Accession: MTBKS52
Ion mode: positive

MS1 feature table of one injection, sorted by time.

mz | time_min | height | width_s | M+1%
555.454 | 16.35 | 8.6e0 | 5 | -
621.619 | 16.36 | 3.4e1 | 4 | -
510.502 | 16.36 | 3.4e1 | 8 | -
611.186 | 16.36 | 2.7e1 | 3 | -
645.615 | 16.36 | 2.3e1 | 3 | -
571.494 | 16.36 | 1.7e1 | 4 | -
124.091 | 16.36 | 1.0e1 | 7 | -
660.641 | 16.37 | 3.8e1 | 15 | -
619.592 | 16.37 | 2.9e1 | 4 | -
526.532 | 16.37 | 2.8e1 | 3 | -
601.545 | 16.37 | 2.6e1 | 8 | -
493.453 | 16.37 | 1.2e1 | 5 | -
540.541 | 16.38 | 3.8e1 | 4 | -
100.508 | 16.38 | 2.5e1 | 5 | -
740.688 | 16.38 | 1.1e1 | 7 | -
517.459 | 16.38 | 4.1e0 | 4 | -
103.962 | 16.39 | 3.0e1 | 12 | -
406.343 | 16.39 | 2.4e1 | 5 | -
498.509 | 16.39 | 2.1e1 | 5 | -
413.258 | 16.39 | 1.1e1 | 4 | -
638.631 | 16.40 | 3.7e1 | 5 | -
664.678 | 16.40 | 3.7e1 | 7 | -
539.533 | 16.40 | 3.2e1 | 8 | -
644.610 | 16.40 | 3.2e1 | 5 | -
581.568 | 16.40 | 2.9e1 | 7 | -
675.652 | 16.40 | 2.4e1 | 7 | -
537.514 | 16.40 | 2.3e1 | 6 | -
700.670 | 16.40 | 1.7e1 | 4 | -
716.197 | 16.40 | 8.1e0 | 4 | -
630.582 | 16.40 | 3.9e1 | 4 | -
524.517 | 16.40 | 3.7e1 | 3 | -
621.602 | 16.40 | 3.6e1 | 4 | -
607.598 | 16.40 | 3.4e1 | 6 | -
671.620 | 16.40 | 2.7e1 | 6 | -
732.730 | 16.40 | 1.7e1 | 5 | -
443.337 | 16.40 | 1.7e1 | 3 | -
136.026 | 16.40 | 1.3e1 | 5 | -
712.660 | 16.40 | 1.3e1 | 7 | -
129.996 | 16.40 | 1.0e1 | 9 | -
112.117 | 16.40 | 9.5e0 | 5 | -
667.721 | 16.40 | 6.1e0 | 4 | -
652.659 | 16.41 | 3.7e1 | 7 | -
553.561 | 16.41 | 3.0e1 | 4 | -
588.545 | 16.41 | 2.8e1 | 7 | -
636.640 | 16.42 | 4.3e1 | 9 | -
563.533 | 16.42 | 3.1e1 | 10 | -
546.503 | 16.42 | 2.5e1 | 3 | -
659.615 | 16.42 | 2.1e1 | 3 | -
572.523 | 16.42 | 1.8e1 | 3 | -
514.536 | 16.42 | 1.6e1 | 3 | -
690.687 | 16.43 | 2.4e1 | 4 | -
586.540 | 16.43 | 2.2e1 | 6 | -
147.937 | 16.43 | 1.0e1 | 10 | -
751.717 | 16.43 | 8.1e0 | 5 | -
552.554 | 16.44 | 4.2e1 | 6 | -
647.625 | 16.44 | 3.3e1 | 6 | -
633.599 | 16.44 | 3.1e1 | 9 | -
184.991 | 16.44 | 2.7e1 | 6 | -
523.506 | 16.44 | 1.5e1 | 3 | -
472.493 | 16.44 | 1.0e1 | 7 | -
595.598 | 16.45 | 3.5e1 | 4 | -
540.549 | 16.45 | 3.3e1 | 4 | -
574.539 | 16.45 | 2.9e1 | 6 | -
643.591 | 16.45 | 1.9e1 | 4 | -
686.642 | 16.45 | 1.7e1 | 4 | -
157.085 | 16.45 | 1.6e1 | 3 | -
526.412 | 16.45 | 1.0e1 | 9 | -
112.516 | 16.45 | 7.1e0 | 5 | -
591.569 | 16.46 | 3.0e1 | 5 | -
587.518 | 16.46 | 2.2e1 | 3 | -
243.888 | 16.46 | 2.2e1 | 11 | -
558.531 | 16.46 | 1.3e1 | 5 | -
581.577 | 16.46 | 3.2e1 | 7 | -
139.995 | 16.46 | 2.5e1 | 2 | -
170.103 | 16.46 | 1.3e1 | 5 | -
660.628 | 16.47 | 4.1e1 | 3 | -
616.581 | 16.47 | 3.9e1 | 7 | -
633.609 | 16.47 | 2.9e1 | 6 | -
661.621 | 16.47 | 2.8e1 | 4 | -
642.592 | 16.47 | 2.5e1 | 7 | -
508.477 | 16.47 | 2.2e1 | 8 | -
641.566 | 16.47 | 1.6e1 | 16 | -
639.246 | 16.47 | 1.1e1 | 5 | -
142.105 | 16.47 | 9.7e0 | 5 | -
568.585 | 16.48 | 3.9e1 | 6 | -
534.509 | 16.48 | 3.1e1 | 9 | -
684.633 | 16.48 | 1.9e1 | 4 | -
105.954 | 16.48 | 1.5e1 | 6 | -
756.707 | 16.48 | 1.3e1 | 3 | -
129.993 | 16.48 | 1.1e1 | 6 | -
775.730 | 16.48 | 7.4e0 | 5 | -
149.927 | 16.48 | 5.1e0 | 8 | -
582.602 | 16.49 | 4.3e1 | 8 | 45
688.674 | 16.49 | 3.1e1 | 5 | -
630.602 | 16.49 | 3.0e1 | 4 | -
560.519 | 16.49 | 2.5e1 | 12 | -
682.628 | 16.49 | 1.8e1 | 4 | -
738.700 | 16.49 | 1.7e1 | 3 | -
149.026 | 16.49 | 1.3e1 | 5 | -
142.992 | 16.49 | 7.9e0 | 4 | -
645.600 | 16.50 | 3.5e1 | 7 | -
674.655 | 16.50 | 3.0e1 | 5 | -
537.522 | 16.50 | 2.3e1 | 2 | -
664.662 | 16.51 | 3.6e1 | 6 | -
605.582 | 16.51 | 3.4e1 | 8 | -
619.590 | 16.51 | 3.0e1 | 4 | -
690.676 | 16.51 | 2.8e1 | 4 | -
517.440 | 16.51 | 1.8e1 | 4 | -
712.651 | 16.51 | 1.4e1 | 6 | -
928.261 | 16.51 | 1.3e1 | 4 | -
624.635 | 16.51 | 4.3e1 | 8 | -
534.500 | 16.51 | 2.4e1 | 11 | -
629.588 | 16.51 | 2.2e1 | 3 | -
587.533 | 16.51 | 1.9e1 | 7 | -
486.504 | 16.51 | 1.4e1 | 6 | -
140.994 | 16.51 | 1.3e1 | 10 | -
618.597 | 16.52 | 4.2e1 | 9 | -
552.546 | 16.52 | 3.9e1 | 7 | -
617.581 | 16.52 | 3.3e1 | 19 | -
555.565 | 16.52 | 1.9e1 | 4 | -
607.609 | 16.53 | 3.0e1 | 5 | -
182.192 | 16.53 | 2.8e1 | 7 | -
105.959 | 16.53 | 1.6e1 | 8 | -
741.685 | 16.53 | 1.2e1 | 4 | -
636.490 | 16.53 | 5.0e0 | 5 | -
273.169 | 16.54 | 3.0e1 | 7 | -
136.027 | 16.54 | 1.2e1 | 5 | -
145.957 | 16.54 | 7.1e0 | 5 | -
563.524 | 16.55 | 3.1e1 | 18 | -
512.522 | 16.55 | 2.4e1 | 3 | -
653.665 | 16.55 | 2.2e1 | 6 | -
538.540 | 16.56 | 4.1e1 | 5 | -
112.017 | 16.56 | 2.9e1 | 7 | -
561.509 | 16.56 | 2.1e1 | 5 | -
749.712 | 16.56 | 9.1e0 | 3 | -
173.080 | 16.56 | 7.1e0 | 4 | -
582.594 | 16.57 | 3.7e1 | 4 | -
644.607 | 16.57 | 3.2e1 | 5 | -
695.630 | 16.57 | 2.0e1 | 3 | -
547.503 | 16.57 | 1.9e1 | 5 | -
521.483 | 16.57 | 1.6e1 | 4 | -
149.031 | 16.57 | 1.5e1 | 4 | -
702.559 | 16.57 | 1.2e1 | 3 | -
726.690 | 16.57 | 1.0e1 | 4 | -
729.674 | 16.57 | 9.3e0 | 3 | -
593.580 | 16.57 | 3.9e1 | 2 | -
489.398 | 16.57 | 1.0e1 | 6 | -
562.531 | 16.58 | 3.5e1 | 12 | -
112.023 | 16.58 | 2.2e1 | 4 | -
684.645 | 16.58 | 2.1e1 | 4 | -
147.942 | 16.58 | 1.2e1 | 7 | -
158.970 | 16.58 | 7.1e0 | 7 | -
579.562 | 16.59 | 3.1e1 | 8 | -
562.544 | 16.59 | 2.8e1 | 4 | -
609.613 | 16.59 | 2.7e1 | 7 | -
716.689 | 16.59 | 1.6e1 | 5 | -
124.087 | 16.59 | 1.4e1 | 4 | -
758.201 | 16.59 | 1.2e1 | 5 | -
576.409 | 16.59 | 6.1e0 | 4 | -
634.625 | 16.60 | 3.9e1 | 4 | -
676.676 | 16.60 | 3.3e1 | 18 | -
574.520 | 16.60 | 3.1e1 | 5 | -
612.548 | 16.60 | 2.3e1 | 3 | -
637.648 | 16.60 | 2.2e1 | 5 | -
643.595 | 16.60 | 2.0e1 | 4 | -
720.719 | 16.60 | 1.7e1 | 5 | -
506.483 | 16.60 | 1.5e1 | 4 | -
229.148 | 16.60 | 1.3e1 | 4 | -
259.157 | 16.60 | 1.1e1 | 5 | -
112.104 | 16.60 | 8.1e0 | 5 | -
524.510 | 16.61 | 3.3e1 | 5 | -
575.536 | 16.61 | 2.2e1 | 5 | -
671.628 | 16.61 | 1.5e1 | 5 | -
719.688 | 16.61 | 1.2e1 | 6 | -
568.582 | 16.62 | 4.0e1 | 3 | -
577.547 | 16.62 | 2.4e1 | 3 | -
546.497 | 16.62 | 2.3e1 | 8 | -
670.607 | 16.62 | 1.9e1 | 7 | -
697.644 | 16.62 | 1.6e1 | 5 | -
664.657 | 16.62 | 3.3e1 | 6 | -
607.594 | 16.62 | 3.2e1 | 5 | -
600.549 | 16.62 | 2.5e1 | 2 | -
526.524 | 16.62 | 2.5e1 | 3 | -
672.644 | 16.62 | 2.4e1 | 4 | -
639.632 | 16.62 | 2.3e1 | 4 | -
510.503 | 16.62 | 2.1e1 | 4 | -
539.533 | 16.62 | 2.1e1 | 5 | -
526.429 | 16.62 | 1.2e1 | 5 | -
111.521 | 16.62 | 6.1e0 | 9 | -
538.536 | 16.63 | 3.4e1 | 5 | -
406.325 | 16.63 | 2.0e1 | 5 | -
727.694 | 16.63 | 1.1e1 | 8 | -
526.408 | 16.63 | 1.0e1 | 4 | -
610.616 | 16.64 | 3.6e1 | 8 | -
601.542 | 16.64 | 2.7e1 | 6 | -
583.605 | 16.64 | 1.9e1 | 3 | -
692.696 | 16.65 | 2.6e1 | 8 | -
615.557 | 16.65 | 2.1e1 | 6 | -
124.093 | 16.65 | 1.2e1 | 5 | -
686.661 | 16.66 | 2.4e1 | 4 | -
